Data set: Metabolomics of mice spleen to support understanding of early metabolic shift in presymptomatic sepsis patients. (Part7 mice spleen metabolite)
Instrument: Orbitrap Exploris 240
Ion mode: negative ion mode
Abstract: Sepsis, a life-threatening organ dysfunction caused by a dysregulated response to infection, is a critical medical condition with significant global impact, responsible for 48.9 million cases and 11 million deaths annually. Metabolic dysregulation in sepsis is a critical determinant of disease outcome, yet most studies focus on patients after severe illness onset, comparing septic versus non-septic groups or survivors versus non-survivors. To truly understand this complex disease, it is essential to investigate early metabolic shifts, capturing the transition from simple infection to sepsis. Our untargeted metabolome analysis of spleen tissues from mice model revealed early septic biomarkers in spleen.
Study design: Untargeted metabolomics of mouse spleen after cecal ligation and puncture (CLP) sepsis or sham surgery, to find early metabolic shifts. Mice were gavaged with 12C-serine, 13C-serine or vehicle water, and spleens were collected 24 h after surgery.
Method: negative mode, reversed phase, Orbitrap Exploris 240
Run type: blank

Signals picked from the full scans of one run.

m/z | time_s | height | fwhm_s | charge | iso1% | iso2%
497.850 | 463 | 2.6e4 | 10 | - | - | -
203.074 | 463 | 2.4e4 | 6 | - | - | -
429.051 | 464 | 8.2e4 | 3 | - | - | -
315.058 | 464 | 8.2e4 | 5 | - | - | -
173.118 | 464 | 6.3e4 | 4 | - | - | -
330.899 | 464 | 3.2e4 | 35 | - | - | -
301.166 | 464 | 2.9e4 | 7 | - | - | -
141.868 | 464 | 2.9e4 | 7 | - | - | -
481.793 | 464 | 2.8e4 | 8 | - | - | -
475.780 | 464 | 2.4e4 | 7 | - | - | -
299.044 | 464 | 9.5e4 | 3 | - | - | -
223.028 | 464 | 7.3e4 | 3 | - | - | -
411.980 | 464 | 5.9e4 | 3 | - | - | -
227.129 | 464 | 3.2e4 | 3 | - | - | -
690.694 | 464 | 3.0e4 | 8 | - | - | -
348.220 | 465 | 7.1e4 | 3 | - | - | -
293.177 | 465 | 3.1e4 | 17 | - | - | -
103.920 | 465 | 2.6e4 | 28 | - | - | -
305.870 | 465 | 2.6e4 | 7 | - | - | -
416.208 | 466 | 9.8e4 | 3 | - | - | -
318.872 | 466 | 3.2e4 | 61 | - | - | -
470.198 | 466 | 2.3e4 | 14 | - | - | -
538.826 | 466 | 3.2e4 | 15 | - | - | -
496.790 | 466 | 2.5e4 | 10 | - | - | -
253.145 | 467 | 8.8e4 | 3 | - | - | -
102.934 | 467 | 6.7e4 | 15 | - | - | -
327.164 | 467 | 3.8e4 | 6 | - | - | -
520.910 | 467 | 3.8e4 | 63 | - | - | -
511.819 | 467 | 3.5e4 | 6 | - | - | -
290.890 | 467 | 2.2e4 | 11 | - | - | -
89.941 | 467 | 2.2e4 | 4 | - | - | -
191.932 | 468 | 5.4e4 | 14 | - | - | -
211.134 | 468 | 2.8e4 | 4 | - | - | -
136.984 | 468 | 2.4e4 | 6 | - | - | -
141.936 | 468 | 2.3e4 | 9 | - | - | -
193.087 | 468 | 8.2e4 | 3 | - | - | -
464.880 | 468 | 4.6e4 | 15 | - | - | -
214.880 | 468 | 3.2e4 | 5 | - | - | -
166.051 | 468 | 3.1e4 | 6 | - | - | -
380.922 | 468 | 3.0e4 | 10 | - | - | -
392.894 | 469 | 3.3e4 | 21 | - | - | -
302.874 | 469 | 2.8e4 | 23 | - | - | -
679.705 | 469 | 2.3e4 | 5 | - | - | -
239.060 | 470 | 5.6e4 | 4 | - | - | -
604.793 | 470 | 3.9e4 | 26 | - | - | -
738.767 | 470 | 3.6e4 | 9 | - | - | -
309.173 | 470 | 3.2e4 | 6 | - | - | -
231.924 | 470 | 2.8e4 | 7 | - | - | -
126.905 | 470 | 2.7e4 | 64 | - | - | -
556.792 | 470 | 2.6e4 | 5 | - | - | -
191.946 | 470 | 2.5e4 | 14 | - | - | -
388.890 | 470 | 2.4e4 | 44 | - | - | -
130.984 | 470 | 4.1e4 | 4 | - | - | -
517.779 | 470 | 3.3e4 | 14 | - | - | -
598.780 | 470 | 3.1e4 | 19 | - | - | -
159.947 | 470 | 2.4e4 | 7 | - | - | -
666.767 | 470 | 2.3e4 | 7 | - | - | -
756.740 | 471 | 3.7e4 | 52 | - | - | -
417.849 | 471 | 3.2e4 | 24 | - | - | -
347.841 | 471 | 2.2e4 | 7 | - | - | -
163.897 | 472 | 9.8e4 | 7 | - | - | -
229.145 | 472 | 7.8e4 | 3 | - | - | -
315.229 | 472 | 7.3e4 | 3 | - | - | -
183.856 | 472 | 6.3e4 | 5 | - | - | -
200.859 | 472 | 5.1e4 | 10 | - | - | -
127.942 | 472 | 4.5e4 | 71 | - | - | -
147.947 | 472 | 4.1e4 | 25 | - | - | -
385.163 | 472 | 3.4e4 | 4 | - | - | -
406.862 | 472 | 3.3e4 | 14 | - | - | -
511.828 | 472 | 5.3e4 | 10 | - | - | -
305.870 | 472 | 3.6e4 | 41 | - | - | -
342.854 | 472 | 3.2e4 | 24 | - | - | -
162.934 | 472 | 2.9e4 | 14 | - | - | -
189.940 | 472 | 2.7e4 | 48 | - | - | -
403.850 | 472 | 2.6e4 | 26 | - | - | -
180.919 | 472 | 2.6e4 | 7 | - | - | -
330.899 | 472 | 2.5e4 | 7 | - | - | -
330.886 | 472 | 2.4e4 | 5 | - | - | -
544.818 | 473 | 4.1e4 | 53 | - | - | -
617.768 | 473 | 3.4e4 | 34 | - | - | -
483.792 | 473 | 3.0e4 | 17 | - | - | -
214.926 | 473 | 2.8e4 | 15 | - | - | -
202.929 | 473 | 2.8e4 | 3 | - | - | -
135.898 | 473 | 2.6e4 | 21 | - | - | -
541.824 | 474 | 3.4e4 | 31 | - | - | -
532.790 | 474 | 3.0e4 | 24 | - | - | -
126.874 | 474 | 2.9e4 | 14 | - | - | -
202.909 | 474 | 2.4e4 | 6 | - | - | -
315.182 | 474 | 9.5e4 | 3 | - | - | -
271.929 | 474 | 7.8e4 | 68 | - | - | -
436.132 | 474 | 3.8e4 | 56 | - | - | -
404.954 | 474 | 3.4e4 | 11 | - | - | -
141.868 | 474 | 2.8e4 | 7 | - | - | -
654.805 | 474 | 2.8e4 | 9 | - | - | -
89.005 | 474 | 2.2e4 | 6 | - | - | -
358.841 | 475 | 5.2e4 | 60 | - | - | -
657.749 | 475 | 4.6e4 | 48 | - | - | -
341.179 | 475 | 4.0e4 | 5 | - | - | -
463.889 | 475 | 3.4e4 | 5 | - | - | -
171.879 | 475 | 3.3e4 | 12 | - | - | -
611.717 | 475 | 3.3e4 | 22 | - | - | -
75.009 | 475 | 3.2e4 | 12 | - | - | -
582.881 | 475 | 3.0e4 | 44 | - | - | -
314.848 | 475 | 3.0e4 | 15 | - | - | -
557.813 | 475 | 2.5e4 | 9 | - | - | -
478.777 | 476 | 5.4e4 | 128 | - | - | -
186.934 | 476 | 3.1e4 | 48 | - | - | -
174.865 | 476 | 3.0e4 | 18 | - | - | -
262.858 | 476 | 2.7e4 | 9 | - | - | -
466.797 | 476 | 2.5e4 | 9 | - | - | -
257.919 | 476 | 4.8e4 | 49 | - | - | -
624.707 | 476 | 3.9e4 | 55 | - | - | -
348.839 | 476 | 3.6e4 | 43 | - | - | -
539.825 | 476 | 3.6e4 | 13 | - | - | -
480.793 | 476 | 2.4e4 | 5 | - | - | -
225.905 | 476 | 2.3e4 | 6 | - | - | -
414.851 | 476 | 2.2e4 | 5 | - | - | -
136.984 | 477 | 3.3e4 | 9 | - | - | -
219.951 | 477 | 9.3e4 | 22 | - | - | -
534.781 | 477 | 5.6e4 | 69 | - | - | -
508.874 | 477 | 4.9e4 | 71 | - | - | -
660.824 | 477 | 4.4e4 | 55 | - | - | -
536.806 | 477 | 4.0e4 | 23 | - | - | -
394.818 | 477 | 3.2e4 | 35 | - | - | -
666.841 | 477 | 3.1e4 | 49 | - | - | -
778.711 | 477 | 2.7e4 | 16 | - | - | -
511.817 | 477 | 2.5e4 | 5 | - | - | -
251.938 | 477 | 2.4e4 | 10 | - | - | -
522.777 | 477 | 2.4e4 | 5 | - | - | -
388.890 | 477 | 2.3e4 | 6 | - | - | -
182.902 | 477 | 2.3e4 | 9 | - | - | -
418.041 | 478 | 9.5e4 | 3 | - | - | -
239.067 | 478 | 9.4e4 | 4 | - | - | -
223.134 | 478 | 6.2e4 | 3 | - | - | -
207.968 | 478 | 5.1e4 | 65 | - | - | -
672.780 | 478 | 3.7e4 | 12 | - | - | -
744.784 | 478 | 3.0e4 | 24 | - | - | -
284.878 | 478 | 2.9e4 | 6 | - | - | -
189.889 | 478 | 2.8e4 | 12 | - | - | -
223.901 | 479 | 8.8e4 | 17 | - | - | -
180.067 | 479 | 5.9e4 | 3 | - | - | -
305.860 | 479 | 4.1e4 | 58 | - | - | -
343.893 | 479 | 3.4e4 | 33 | - | - | -
766.695 | 479 | 3.2e4 | 19 | - | - | -
142.929 | 479 | 2.4e4 | 6 | - | - | -
371.901 | 479 | 8.8e4 | 77 | - | - | -
390.872 | 479 | 3.5e4 | 47 | - | - | -
217.872 | 479 | 2.8e4 | 14 | - | - | -
488.808 | 479 | 2.6e4 | 37 | - | - | -
221.843 | 479 | 2.5e4 | 9 | - | - | -
446.833 | 479 | 2.2e4 | 4 | - | - | -
435.206 | 480 | 8.3e4 | 3 | - | - | -
393.894 | 480 | 5.5e4 | 45 | - | - | -
238.858 | 480 | 4.4e4 | 60 | - | - | -
624.755 | 480 | 4.1e4 | 51 | - | - | -
398.887 | 480 | 3.8e4 | 34 | - | - | -
673.742 | 480 | 3.2e4 | 8 | - | - | -
598.780 | 480 | 3.2e4 | 13 | - | - | -
860.678 | 480 | 3.1e4 | 6 | - | - | -
161.045 | 480 | 2.7e4 | 6 | - | - | -
271.874 | 480 | 2.3e4 | 7 | - | - | -
408.843 | 480 | 2.3e4 | 10 | - | - | -
195.139 | 481 | 9.2e4 | 2 | - | - | -
219.951 | 481 | 8.7e4 | 17 | - | - | -
439.889 | 481 | 6.1e4 | 60 | - | - | -
121.905 | 481 | 6.0e4 | 16 | - | - | -
452.923 | 481 | 5.0e4 | 56 | - | - | -
83.931 | 481 | 4.7e4 | 11 | - | - | -
158.939 | 481 | 4.4e4 | 29 | - | - | -
201.867 | 481 | 3.3e4 | 6 | - | - | -
391.907 | 481 | 2.9e4 | 7 | - | - | -
328.891 | 481 | 2.8e4 | 18 | - | - | -
130.939 | 481 | 2.5e4 | 5 | - | - | -
136.906 | 481 | 2.2e4 | 13 | - | - | -
463.967 | 481 | 6.1e4 | 9 | - | - | -
384.935 | 481 | 5.7e4 | 87 | - | - | -
147.947 | 481 | 5.0e4 | 5 | - | - | -
790.696 | 481 | 3.6e4 | 10 | - | - | -
216.870 | 481 | 3.3e4 | 13 | - | - | -
465.964 | 481 | 3.2e4 | 5 | - | - | -
87.925 | 481 | 3.1e4 | 18 | - | - | -
397.138 | 481 | 2.9e4 | 5 | - | - | -
278.890 | 482 | 4.4e4 | 26 | - | - | -
104.929 | 482 | 4.0e4 | 134 | - | - | -
141.936 | 482 | 3.1e4 | 14 | - | - | -
588.898 | 482 | 2.2e4 | 3 | - | - | -
194.082 | 483 | 9.5e4 | 3 | - | - | -
464.803 | 483 | 4.4e4 | 107 | - | - | -
330.827 | 483 | 4.3e4 | 17 | - | - | -
263.866 | 483 | 4.0e4 | 25 | - | - | -
483.792 | 483 | 3.0e4 | 7 | - | - | -
256.868 | 483 | 2.9e4 | 16 | - | - | -
579.811 | 483 | 2.6e4 | 20 | - | - | -
102.934 | 483 | 7.0e4 | 5 | - | - | -
214.926 | 483 | 3.5e4 | 17 | - | - | -
330.899 | 483 | 2.9e4 | 24 | - | - | -
314.848 | 484 | 3.5e4 | 3 | - | - | -
363.882 | 484 | 3.1e4 | 10 | - | - | -
295.881 | 484 | 2.7e4 | 3 | - | - | -
158.893 | 485 | 3.0e4 | 15 | - | - | -
